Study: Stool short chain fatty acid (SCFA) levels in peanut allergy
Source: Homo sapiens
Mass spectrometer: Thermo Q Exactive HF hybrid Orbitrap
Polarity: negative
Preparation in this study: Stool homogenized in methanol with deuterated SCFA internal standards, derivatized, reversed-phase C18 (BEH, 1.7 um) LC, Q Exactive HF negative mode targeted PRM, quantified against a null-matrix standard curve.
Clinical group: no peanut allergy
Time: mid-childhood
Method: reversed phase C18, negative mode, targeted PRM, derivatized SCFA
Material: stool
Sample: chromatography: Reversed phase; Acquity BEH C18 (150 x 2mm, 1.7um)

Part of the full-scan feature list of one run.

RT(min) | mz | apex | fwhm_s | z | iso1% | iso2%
8.17 | 354.132 | 2.3e4 | 4 | - | - | -
8.17 | 326.101 | 2.0e4 | 2 | - | - | -
8.17 | 188.933 | 2.2e4 | 7 | - | - | -
8.19 | 299.919 | 2.5e4 | 3 | - | - | -
8.19 | 294.870 | 2.9e4 | 3 | - | - | -
8.19 | 323.996 | 2.7e4 | 2 | - | - | -
8.19 | 215.868 | 2.7e4 | 2 | - | - | -
8.19 | 294.953 | 2.2e4 | 3 | - | - | -
8.19 | 292.872 | 2.1e4 | 2 | - | - | -
8.20 | 228.125 | 4.0e4 | 4 | - | - | -
8.20 | 307.116 | 3.8e4 | 9 | - | - | -
8.20 | 206.972 | 2.8e4 | 3 | - | - | -
8.20 | 198.936 | 2.4e4 | 2 | - | - | -
8.20 | 180.088 | 2.0e4 | 2 | - | - | -
8.20 | 213.055 | 2.7e4 | 3 | - | - | -
8.20 | 186.929 | 2.7e4 | 3 | - | - | -
8.20 | 241.882 | 2.4e4 | 2 | - | - | -
8.20 | 371.038 | 2.2e4 | 2 | - | - | -
8.20 | 175.027 | 2.1e4 | 3 | - | - | -
8.21 | 487.199 | 4.7e4 | 3 | - | - | -
8.21 | 325.032 | 4.4e4 | 3 | - | - | -
8.21 | 332.027 | 4.3e4 | 3 | - | - | -
8.21 | 316.948 | 3.8e4 | 146 | - | - | -
8.21 | 199.039 | 3.3e4 | 6 | - | - | -
8.21 | 339.100 | 3.1e4 | 3 | - | - | -
8.21 | 317.004 | 2.8e4 | 2 | - | - | -
8.21 | 236.926 | 2.7e4 | 3 | - | - | -
8.21 | 180.957 | 2.6e4 | 7 | - | - | -
8.21 | 186.043 | 2.5e4 | 7 | - | - | -
8.21 | 294.103 | 3.5e4 | 3 | - | - | -
8.21 | 308.998 | 3.1e4 | 3 | - | - | -
8.21 | 329.028 | 2.9e4 | 3 | - | - | -
8.21 | 241.102 | 2.9e4 | 3 | - | - | -
8.22 | 257.133 | 4.3e4 | 3 | - | - | -
8.22 | 179.065 | 5.1e4 | 5 | - | - | -
8.22 | 254.079 | 5.0e4 | 8 | - | - | -
8.22 | 276.100 | 4.8e4 | 5 | - | - | -
8.22 | 221.079 | 4.8e4 | 3 | - | - | -
8.22 | 273.074 | 4.4e4 | 3 | - | - | -
8.22 | 241.050 | 4.4e4 | 5 | - | - | -
8.22 | 300.110 | 4.3e4 | 3 | - | - | -
8.22 | 180.052 | 3.8e4 | 1 | - | - | -
8.22 | 320.127 | 3.6e4 | 6 | - | - | -
8.23 | 304.105 | 5.0e4 | 4 | - | - | -
8.23 | 311.127 | 5.0e4 | 4 | - | - | -
8.23 | 292.095 | 5.0e4 | 4 | - | - | -
8.23 | 354.132 | 4.9e4 | 1 | - | - | -
8.23 | 249.110 | 4.9e4 | 3 | - | - | -
8.23 | 245.068 | 4.9e4 | 3 | - | - | -
8.23 | 224.057 | 4.7e4 | 4 | - | - | -
8.23 | 150.030 | 4.6e4 | 3 | - | - | -
8.23 | 181.061 | 4.6e4 | 6 | - | - | -
8.23 | 283.131 | 4.6e4 | 4 | - | - | -
8.23 | 166.073 | 4.5e4 | 6 | - | - | -
8.23 | 279.111 | 4.5e4 | 3 | - | - | -
8.23 | 259.084 | 4.4e4 | 3 | - | - | -
8.23 | 241.120 | 4.4e4 | 4 | - | - | -
8.23 | 254.068 | 4.3e4 | 3 | - | - | -
8.23 | 358.127 | 4.1e4 | 4 | - | - | -
8.23 | 294.121 | 4.1e4 | 10 | - | - | -
8.23 | 317.137 | 4.0e4 | 3 | - | - | -
8.23 | 241.073 | 4.0e4 | 4 | - | - | -
8.23 | 284.115 | 4.0e4 | 5 | - | - | -
8.23 | 185.067 | 3.9e4 | 3 | - | - | -
8.23 | 318.132 | 3.8e4 | 3 | - | - | -
8.23 | 381.143 | 3.8e4 | 4 | - | - | -
8.23 | 333.132 | 3.7e4 | 4 | - | - | -
8.23 | 210.052 | 3.7e4 | 8 | - | - | -
8.23 | 293.127 | 3.3e4 | 2 | - | - | -
8.23 | 195.977 | 3.2e4 | 19 | - | - | -
8.23 | 165.030 | 5.1e4 | 4 | - | - | -
8.23 | 317.100 | 5.0e4 | 4 | - | - | -
8.23 | 176.022 | 5.0e4 | 5 | - | - | -
8.23 | 264.074 | 4.9e4 | 2 | - | - | -
8.23 | 314.101 | 4.9e4 | 4 | - | - | -
8.23 | 256.120 | 4.8e4 | 3 | - | - | -
8.23 | 251.115 | 4.7e4 | 9 | - | - | -
8.23 | 293.116 | 4.7e4 | 3 | - | - | -
8.23 | 307.106 | 4.6e4 | 5 | - | - | -
8.23 | 179.046 | 4.6e4 | 8 | - | - | -
8.23 | 167.035 | 4.4e4 | 4 | - | - | -
8.23 | 228.052 | 4.4e4 | 4 | - | - | -
8.23 | 215.076 | 4.3e4 | 6 | - | - | -
8.23 | 305.127 | 4.3e4 | 3 | - | - | -
8.23 | 252.074 | 4.3e4 | 4 | - | - | -
8.23 | 180.060 | 4.3e4 | 10 | - | - | -
8.23 | 341.148 | 4.2e4 | 4 | - | - | -
8.23 | 260.090 | 4.1e4 | 3 | - | - | -
8.23 | 199.098 | 4.1e4 | 3 | - | - | -
8.23 | 322.106 | 4.0e4 | 10 | - | - | -
8.23 | 272.127 | 3.8e4 | 6 | - | - | -
8.23 | 295.095 | 3.7e4 | 5 | - | - | -
8.23 | 281.079 | 3.4e4 | 4 | - | - | -
8.23 | 291.007 | 3.2e4 | 24 | - | - | -
8.23 | 296.100 | 3.2e4 | 3 | - | - | -
8.24 | 268.084 | 5.1e4 | 3 | - | - | -
8.24 | 166.025 | 5.0e4 | 5 | - | - | -
8.24 | 290.126 | 4.9e4 | 4 | - | - | -
8.24 | 267.110 | 4.9e4 | 10 | - | - | -
8.24 | 250.084 | 4.4e4 | 5 | - | - | -
8.24 | 236.115 | 4.3e4 | 7 | - | - | -
8.24 | 352.128 | 4.3e4 | 2 | - | - | -
8.24 | 156.077 | 3.4e4 | 4 | - | - | -
8.28 | 182.921 | 2.6e4 | 1 | - | - | -
8.28 | 166.081 | 2.1e4 | 2 | - | - | -
8.28 | 349.972 | 4.1e4 | 5 | - | - | -
8.28 | 209.833 | 3.9e4 | 3 | - | - | -
8.28 | 215.868 | 3.2e4 | 5 | - | - | -
8.28 | 204.934 | 2.7e4 | 6 | - | - | -
8.28 | 196.885 | 2.3e4 | 2 | - | - | -
8.28 | 217.865 | 2.2e4 | 3 | - | - | -
8.29 | 195.810 | 5.0e4 | 8 | - | - | -
8.29 | 191.946 | 2.3e4 | 7 | - | - | -
8.30 | 233.984 | 2.9e4 | 4 | - | - | -
8.30 | 180.957 | 2.8e4 | 5 | - | - | -
8.30 | 304.105 | 4.2e4 | 4 | - | - | -
8.30 | 354.132 | 3.5e4 | 3 | - | - | -
8.30 | 341.148 | 3.2e4 | 2 | - | - | -
8.30 | 255.064 | 3.2e4 | 2 | - | - | -
8.30 | 266.105 | 3.2e4 | 3 | - | - | -
8.30 | 228.099 | 3.0e4 | 3 | - | - | -
8.30 | 304.116 | 3.0e4 | 3 | - | - | -
8.30 | 305.127 | 3.0e4 | 5 | - | - | -
8.30 | 232.120 | 3.0e4 | 2 | - | - | -
8.30 | 352.128 | 2.9e4 | 3 | - | - | -
8.30 | 311.138 | 2.7e4 | 4 | - | - | -
8.31 | 294.103 | 4.3e4 | 6 | - | - | -
8.31 | 239.903 | 4.0e4 | 31 | - | - | -
8.31 | 365.884 | 2.1e4 | 3 | - | - | -
8.31 | 212.834 | 5.0e4 | 10 | - | - | -
8.31 | 294.953 | 3.5e4 | 7 | - | - | -
8.31 | 213.055 | 2.6e4 | 5 | - | - | -
8.31 | 288.937 | 2.3e4 | 4 | - | - | -
8.32 | 309.111 | 4.0e4 | 3 | - | - | -
8.32 | 332.027 | 3.6e4 | 7 | - | - | -
8.32 | 210.052 | 2.9e4 | 2 | - | - | -
8.32 | 186.929 | 2.5e4 | 5 | - | - | -
8.32 | 339.100 | 4.7e4 | 3 | - | - | -
8.32 | 308.998 | 4.1e4 | 11 | - | - | -
8.32 | 174.025 | 2.8e4 | 6 | - | - | -
8.32 | 294.098 | 2.7e4 | 5 | - | - | -
8.33 | 325.032 | 5.1e4 | 8 | - | - | -
8.33 | 323.996 | 4.6e4 | 7 | - | - | -
8.33 | 316.948 | 4.5e4 | 34 | - | - | -
8.33 | 257.133 | 4.4e4 | 5 | - | - | -
8.33 | 228.114 | 4.3e4 | 7 | - | - | -
8.33 | 227.894 | 4.2e4 | 19 | - | - | -
8.33 | 238.932 | 4.0e4 | 9 | - | - | -
8.33 | 371.038 | 3.4e4 | 4 | - | - | -
8.33 | 262.081 | 2.9e4 | 4 | - | - | -
8.33 | 329.028 | 2.8e4 | 4 | - | - | -
8.33 | 251.995 | 2.6e4 | 5 | - | - | -
8.33 | 152.924 | 2.5e4 | 5 | - | - | -
8.33 | 371.901 | 2.4e4 | 5 | - | - | -
8.33 | 232.914 | 4.5e4 | 48 | - | - | -
8.33 | 178.977 | 4.3e4 | 39 | - | - | -
8.33 | 170.943 | 3.0e4 | 5 | - | - | -
8.33 | 189.931 | 2.7e4 | 6 | - | - | -
8.33 | 198.936 | 2.7e4 | 2 | - | - | -
8.33 | 154.941 | 2.6e4 | 6 | - | - | -
8.34 | 176.960 | 2.5e4 | 5 | - | - | -
8.34 | 294.870 | 2.5e4 | 2 | - | - | -
8.34 | 299.919 | 2.5e4 | 5 | - | - | -
8.34 | 212.983 | 2.2e4 | 2 | - | - | -
8.34 | 208.109 | 5.1e4 | 6 | - | - | -
8.34 | 206.972 | 3.7e4 | 23 | - | - | -
8.34 | 187.006 | 3.3e4 | 24 | - | - | -
8.34 | 232.931 | 2.7e4 | 2 | - | - | -
8.34 | 292.872 | 2.7e4 | 2 | - | - | -
8.35 | 195.977 | 3.9e4 | 10 | - | - | -
8.35 | 367.011 | 3.7e4 | 3 | - | - | -
8.35 | 320.056 | 2.6e4 | 2 | - | - | -
8.35 | 276.992 | 2.3e4 | 3 | - | - | -
8.35 | 155.990 | 3.2e4 | 7 | - | - | -
8.35 | 304.914 | 2.8e4 | 21 | - | - | -
8.35 | 186.043 | 2.7e4 | 3 | - | - | -
8.35 | 291.084 | 2.6e4 | 2 | - | - | -
8.36 | 187.073 | 4.8e4 | 1 | - | - | -
8.36 | 254.090 | 3.0e4 | 16 | - | - | -
8.36 | 306.121 | 4.7e4 | 7 | - | - | -
8.36 | 227.093 | 3.6e4 | 2 | - | - | -
8.36 | 314.101 | 3.4e4 | 6 | - | - | -
8.36 | 284.115 | 3.1e4 | 3 | - | - | -
8.36 | 336.133 | 3.1e4 | 14 | - | - | -
8.36 | 233.087 | 3.1e4 | 11 | - | - | -
8.36 | 290.090 | 3.0e4 | 6 | - | - | -
8.36 | 320.127 | 3.0e4 | 4 | - | - | -
8.36 | 175.098 | 2.6e4 | 3 | - | - | -
8.37 | 174.030 | 3.8e4 | 4 | - | - | -
8.37 | 246.063 | 3.2e4 | 11 | - | - | -
8.37 | 292.095 | 2.6e4 | 2 | - | - | -
8.37 | 281.079 | 2.4e4 | 4 | - | - | -
8.37 | 180.899 | 4.2e4 | 26 | - | - | -
8.37 | 261.066 | 3.5e4 | 3 | - | - | -
8.37 | 163.907 | 3.3e4 | 7 | - | - | -
8.37 | 434.999 | 2.8e4 | 3 | - | - | -
8.38 | 197.902 | 4.1e4 | 34 | - | - | -
8.38 | 225.795 | 4.8e4 | 10 | - | - | -
8.38 | 371.901 | 2.7e4 | 2 | - | - | -
8.38 | 150.946 | 2.1e4 | 6 | - | - | -
8.38 | 246.886 | 2.0e4 | 2 | - | - | -
8.39 | 187.073 | 4.7e4 | 2 | - | - | -
8.39 | 329.137 | 2.7e4 | 7 | - | - | -
8.39 | 236.094 | 2.9e4 | 3 | - | - | -
8.40 | 291.111 | 3.0e4 | 6 | - | - | -
8.40 | 226.918 | 2.9e4 | 9 | - | - | -
8.40 | 174.049 | 2.3e4 | 3 | - | - | -
8.40 | 212.983 | 2.2e4 | 2 | - | - | -
8.41 | 305.127 | 2.6e4 | 2 | - | - | -
8.42 | 331.116 | 3.0e4 | 5 | - | - | -
8.42 | 265.106 | 2.6e4 | 6 | - | - | -
8.42 | 245.068 | 2.6e4 | 2 | - | - | -
8.42 | 172.072 | 2.5e4 | 5 | - | - | -
8.42 | 186.044 | 2.4e4 | 3 | - | - | -
8.42 | 266.105 | 2.1e4 | 3 | - | - | -
8.42 | 326.101 | 2.9e4 | 4 | - | - | -
8.42 | 199.083 | 2.8e4 | 7 | - | - | -
8.42 | 311.138 | 2.2e4 | 2 | - | - | -
8.42 | 236.926 | 2.2e4 | 3 | - | - | -
8.42 | 225.055 | 2.2e4 | 2 | - | - | -
8.42 | 357.143 | 2.1e4 | 2 | - | - | -
8.42 | 216.078 | 2.1e4 | 4 | - | - | -
8.43 | 199.098 | 3.4e4 | 7 | - | - | -
8.43 | 228.052 | 3.0e4 | 4 | - | - | -
8.43 | 259.084 | 2.9e4 | 7 | - | - | -
8.43 | 227.057 | 2.7e4 | 3 | - | - | -
8.44 | 228.160 | 2.5e4 | 5 | - | - | -
8.44 | 261.074 | 2.2e4 | 2 | - | - | -
8.45 | 238.931 | 3.1e4 | 4 | - | - | -
8.45 | 232.932 | 2.0e4 | 2 | - | - | -
8.45 | 195.810 | 4.1e4 | 12 | - | - | -
8.45 | 199.804 | 2.3e4 | 2 | - | - | -
8.45 | 299.919 | 2.1e4 | 4 | - | - | -
8.45 | 196.885 | 2.0e4 | 1 | - | - | -
8.45 | 179.936 | 1.8e4 | 4 | - | - | -
8.45 | 232.935 | 1.6e4 | 4 | - | - | -
8.46 | 191.946 | 2.3e4 | 9 | - | - | -
8.46 | 294.953 | 2.2e4 | 4 | - | - | -
8.46 | 174.886 | 1.9e4 | 4 | - | - | -
8.46 | 275.919 | 4.3e4 | 34 | - | - | -
8.46 | 325.094 | 2.9e4 | 5 | - | - | -
8.46 | 237.930 | 1.9e4 | 4 | - | - | -
8.46 | 230.078 | 1.9e4 | 3 | - | - | -
8.46 | 163.025 | 1.8e4 | 2 | - | - | -
8.47 | 225.796 | 3.1e4 | 4 | - | - | -
8.47 | 170.943 | 2.4e4 | 4 | - | - | -
8.47 | 241.882 | 2.3e4 | 4 | - | - | -
8.47 | 215.868 | 2.1e4 | 4 | - | - | -
8.48 | 378.919 | 1.7e4 | 3 | - | - | -
8.48 | 307.142 | 2.7e4 | 5 | - | - | -
8.48 | 189.931 | 2.3e4 | 13 | - | - | -
8.48 | 215.034 | 2.1e4 | 2 | - | - | -
8.49 | 371.901 | 2.5e4 | 4 | - | - | -
8.49 | 167.020 | 2.3e4 | 7 | - | - | -
8.50 | 151.025 | 2.3e4 | 7 | - | - | -
8.50 | 180.957 | 2.0e4 | 6 | - | - | -
8.50 | 226.918 | 2.8e4 | 15 | - | - | -
8.51 | 290.126 | 3.7e4 | 4 | - | - | -
8.51 | 177.066 | 3.5e4 | 7 | - | - | -
8.51 | 241.073 | 3.2e4 | 13 | - | - | -
8.51 | 346.127 | 2.9e4 | 1 | - | - | -
8.51 | 156.031 | 2.8e4 | 5 | - | - | -
8.51 | 366.143 | 2.8e4 | 5 | - | - | -
8.51 | 281.079 | 2.8e4 | 6 | - | - | -
8.51 | 189.061 | 2.7e4 | 2 | - | - | -
8.51 | 345.132 | 2.5e4 | 3 | - | - | -
8.51 | 251.090 | 2.4e4 | 4 | - | - | -
8.51 | 341.148 | 2.3e4 | 3 | - | - | -
8.51 | 259.131 | 2.2e4 | 4 | - | - | -
8.51 | 354.132 | 3.2e4 | 9 | - | - | -
8.51 | 255.110 | 3.0e4 | 7 | - | - | -
8.51 | 212.983 | 2.9e4 | 7 | - | - | -
8.51 | 172.072 | 2.6e4 | 10 | - | - | -
8.51 | 174.025 | 2.4e4 | 3 | - | - | -
8.51 | 302.137 | 2.4e4 | 2 | - | - | -
8.51 | 326.101 | 2.3e4 | 3 | - | - | -
8.51 | 226.050 | 2.1e4 | 2 | - | - | -
8.52 | 260.916 | 3.5e4 | 26 | - | - | -
8.52 | 154.941 | 2.1e4 | 6 | - | - | -
8.52 | 186.044 | 2.0e4 | 4 | - | - | -
8.53 | 316.198 | 5.1e4 | 5 | - | - | -
8.54 | 197.807 | 3.5e4 | 7 | - | - | -
8.54 | 197.923 | 2.3e4 | 3 | - | - | -
8.55 | 174.030 | 4.9e4 | 12 | - | - | -
8.55 | 268.105 | 4.1e4 | 8 | - | - | -
8.55 | 317.101 | 4.0e4 | 4 | - | - | -
8.55 | 305.137 | 3.4e4 | 3 | - | - | -
8.55 | 174.049 | 3.3e4 | 10 | - | - | -
8.55 | 209.058 | 3.3e4 | 6 | - | - | -
8.55 | 293.127 | 3.2e4 | 11 | - | - | -
8.55 | 251.069 | 3.2e4 | 7 | - | - | -
8.55 | 159.040 | 3.2e4 | 13 | - | - | -
8.55 | 231.063 | 3.1e4 | 3 | - | - | -
8.55 | 156.077 | 3.0e4 | 15 | - | - | -
8.55 | 318.132 | 3.0e4 | 13 | - | - | -
8.55 | 161.056 | 3.0e4 | 17 | - | - | -
8.55 | 150.030 | 2.9e4 | 8 | - | - | -
8.55 | 300.110 | 2.8e4 | 3 | - | - | -
8.55 | 175.051 | 2.5e4 | 9 | - | - | -
8.55 | 236.115 | 4.2e4 | 7 | - | - | -
8.55 | 210.052 | 3.8e4 | 14 | - | - | -
8.55 | 259.084 | 3.5e4 | 15 | - | - | -
8.55 | 216.078 | 3.4e4 | 7 | - | - | -
8.55 | 260.090 | 3.3e4 | 14 | - | - | -
8.55 | 369.143 | 3.2e4 | 18 | - | - | -
8.55 | 233.087 | 3.1e4 | 11 | - | - | -
8.55 | 282.100 | 3.0e4 | 5 | - | - | -
8.55 | 378.144 | 2.9e4 | 3 | - | - | -
8.55 | 281.090 | 2.9e4 | 2 | - | - | -
8.55 | 322.117 | 2.9e4 | 8 | - | - | -
8.55 | 185.058 | 2.7e4 | 10 | - | - | -
8.55 | 280.132 | 2.7e4 | 2 | - | - | -
8.55 | 263.115 | 2.6e4 | 3 | - | - | -
8.55 | 290.116 | 2.5e4 | 4 | - | - | -
8.55 | 298.142 | 2.5e4 | 8 | - | - | -
8.56 | 170.943 | 3.1e4 | 7 | - | - | -
8.56 | 238.932 | 2.8e4 | 17 | - | - | -
8.57 | 215.076 | 3.8e4 | 11 | - | - | -
8.57 | 180.088 | 2.7e4 | 7 | - | - | -
8.57 | 199.083 | 2.4e4 | 4 | - | - | -
8.57 | 185.067 | 2.3e4 | 4 | - | - | -
8.58 | 329.137 | 2.1e4 | 2 | - | - | -
8.59 | 152.925 | 2.7e4 | 5 | - | - | -
8.59 | 362.876 | 2.3e4 | 4 | - | - | -
8.59 | 294.953 | 2.1e4 | 4 | - | - | -
8.59 | 199.083 | 2.5e4 | 3 | - | - | -
8.59 | 198.067 | 2.3e4 | 3 | - | - | -
8.59 | 174.025 | 2.1e4 | 7 | - | - | -
8.60 | 241.882 | 2.2e4 | 4 | - | - | -
8.61 | 189.061 | 2.4e4 | 3 | - | - | -
8.61 | 195.060 | 2.1e4 | 3 | - | - | -
8.62 | 212.983 | 2.5e4 | 5 | - | - | -
8.63 | 254.069 | 3.4e4 | 25 | - | - | -
8.63 | 199.083 | 2.9e4 | 2 | - | - | -
8.64 | 227.894 | 2.6e4 | 6 | - | - | -
8.64 | 197.923 | 2.2e4 | 4 | - | - | -
8.64 | 343.127 | 2.7e4 | 6 | - | - | -
8.64 | 251.090 | 2.7e4 | 3 | - | - | -
8.64 | 160.087 | 2.7e4 | 2 | - | - | -
8.64 | 290.116 | 2.7e4 | 5 | - | - | -
8.64 | 321.132 | 2.6e4 | 3 | - | - | -
8.64 | 263.079 | 2.5e4 | 2 | - | - | -
8.65 | 205.092 | 2.7e4 | 4 | - | - | -
8.65 | 318.121 | 2.7e4 | 5 | - | - | -
8.65 | 251.069 | 2.4e4 | 6 | - | - | -
8.66 | 268.106 | 3.3e4 | 11 | - | - | -
8.66 | 322.117 | 3.0e4 | 2 | - | - | -
8.66 | 317.101 | 2.8e4 | 5 | - | - | -
8.66 | 226.050 | 2.2e4 | 3 | - | - | -
8.66 | 163.025 | 3.2e4 | 3 | - | - | -
8.66 | 341.148 | 3.0e4 | 3 | - | - | -
8.66 | 263.115 | 3.0e4 | 6 | - | - | -
8.66 | 310.117 | 3.0e4 | 6 | - | - | -
8.66 | 156.031 | 2.8e4 | 6 | - | - | -
8.66 | 175.051 | 2.7e4 | 4 | - | - | -
8.66 | 308.100 | 2.7e4 | 4 | - | - | -
8.66 | 281.127 | 2.7e4 | 2 | - | - | -
8.66 | 186.044 | 2.6e4 | 5 | - | - | -
8.66 | 279.085 | 2.6e4 | 3 | - | - | -
8.67 | 307.142 | 3.9e4 | 6 | - | - | -
8.67 | 299.919 | 2.0e4 | 7 | - | - | -
8.69 | 154.942 | 2.3e4 | 7 | - | - | -
8.70 | 261.074 | 3.1e4 | 15 | - | - | -
8.70 | 170.943 | 2.2e4 | 3 | - | - | -
8.70 | 171.040 | 1.9e4 | 3 | - | - | -
8.71 | 280.132 | 3.7e4 | 6 | - | - | -
8.71 | 265.121 | 3.5e4 | 5 | - | - | -
8.71 | 302.137 | 3.5e4 | 5 | - | - | -
8.71 | 199.083 | 3.3e4 | 3 | - | - | -
8.71 | 159.056 | 3.3e4 | 16 | - | - | -
8.71 | 367.128 | 3.1e4 | 5 | - | - | -
8.71 | 318.132 | 3.0e4 | 5 | - | - | -
8.71 | 150.030 | 3.0e4 | 5 | - | - | -
8.71 | 200.082 | 2.9e4 | 7 | - | - | -
8.71 | 346.127 | 2.8e4 | 7 | - | - | -
8.71 | 212.983 | 2.7e4 | 2 | - | - | -
8.71 | 180.088 | 2.7e4 | 2 | - | - | -
8.71 | 229.109 | 2.5e4 | 4 | - | - | -
8.71 | 343.127 | 2.5e4 | 2 | - | - | -
8.73 | 180.957 | 2.3e4 | 14 | - | - | -
8.73 | 226.918 | 2.6e4 | 3 | - | - | -
8.74 | 151.025 | 2.8e4 | 2 | - | - | -
8.74 | 333.132 | 3.8e4 | 8 | - | - | -
8.74 | 170.035 | 3.4e4 | 7 | - | - | -
8.74 | 198.067 | 3.2e4 | 10 | - | - | -
8.74 | 189.061 | 2.9e4 | 2 | - | - | -
8.74 | 269.090 | 2.8e4 | 4 | - | - | -
8.74 | 349.153 | 2.6e4 | 4 | - | - | -
8.75 | 358.127 | 3.3e4 | 11 | - | - | -
8.75 | 366.143 | 3.3e4 | 4 | - | - | -
8.75 | 298.142 | 3.1e4 | 4 | - | - | -
8.75 | 185.058 | 3.0e4 | 4 | - | - | -
8.75 | 207.836 | 3.8e4 | 4 | - | - | -
8.75 | 212.834 | 2.5e4 | 3 | - | - | -
8.76 | 206.972 | 2.1e4 | 4 | - | - | -
8.77 | 223.798 | 2.7e4 | 5 | - | - | -
8.77 | 197.807 | 2.4e4 | 2 | - | - | -
8.77 | 205.937 | 3.6e4 | 2 | - | - | -
8.78 | 245.068 | 4.2e4 | 23 | - | - | -
8.78 | 290.116 | 4.0e4 | 5 | - | - | -
